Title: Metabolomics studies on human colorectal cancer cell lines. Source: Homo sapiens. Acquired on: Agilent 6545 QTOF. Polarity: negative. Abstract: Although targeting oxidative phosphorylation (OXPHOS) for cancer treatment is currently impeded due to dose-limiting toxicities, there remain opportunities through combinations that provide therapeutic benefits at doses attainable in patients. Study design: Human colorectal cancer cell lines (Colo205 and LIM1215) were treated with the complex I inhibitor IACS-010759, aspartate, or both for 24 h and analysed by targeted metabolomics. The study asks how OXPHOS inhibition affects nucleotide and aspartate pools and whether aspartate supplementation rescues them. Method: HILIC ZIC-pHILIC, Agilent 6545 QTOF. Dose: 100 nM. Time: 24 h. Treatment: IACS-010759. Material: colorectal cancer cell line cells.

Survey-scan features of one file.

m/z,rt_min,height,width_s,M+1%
342.046,2.09,8.5e3,7,-
190.998,2.09,7.1e3,4,-
343.055,2.09,6.1e3,9,-
853.173,2.10,9.8e3,5,-
138.033,2.10,9.3e3,7,-
484.067,2.10,8.3e3,5,-
233.039,2.10,7.9e3,13,-
852.180,2.10,7.9e3,7,-
345.085,2.10,7.1e3,7,-
225.012,2.10,6.7e3,5,-
199.088,2.10,6.4e3,6,-
376.031,2.10,6.3e3,7,-
617.424,2.10,5.9e3,4,-
206.026,2.10,5.8e3,6,-
554.082,2.10,5.6e3,6,-
189.048,2.10,5.2e3,7,-
739.171,2.10,4.4e3,6,-
870.190,2.10,4.3e3,6,-
471.749,2.10,4.3e3,3,-
773.152,2.10,4.0e3,5,-
467.073,2.10,4.0e3,6,-
121.043,2.10,3.9e3,11,-
671.100,2.10,3.8e3,7,-
124.988,2.10,3.4e3,14,-
1007.001,2.10,3.2e3,47,-
490.074,2.10,3.2e3,9,-
165.037,2.11,5.5e3,10,-
121.030,2.11,5.4e3,10,-
394.998,2.11,3.4e3,9,-
689.117,2.11,3.1e3,5,-
96.009,2.11,2.6e3,20,-
557.100,2.11,2.4e3,7,-
208.025,2.12,9.4e3,14,-
238.050,2.12,6.4e3,9,-
316.046,2.12,4.3e3,8,-
88.988,2.12,2.6e3,18,-
505.074,2.12,2.2e3,3,-
268.009,2.14,8.2e3,15,-
94.005,2.14,2.4e3,19,-
386.072,2.14,2.3e3,7,-
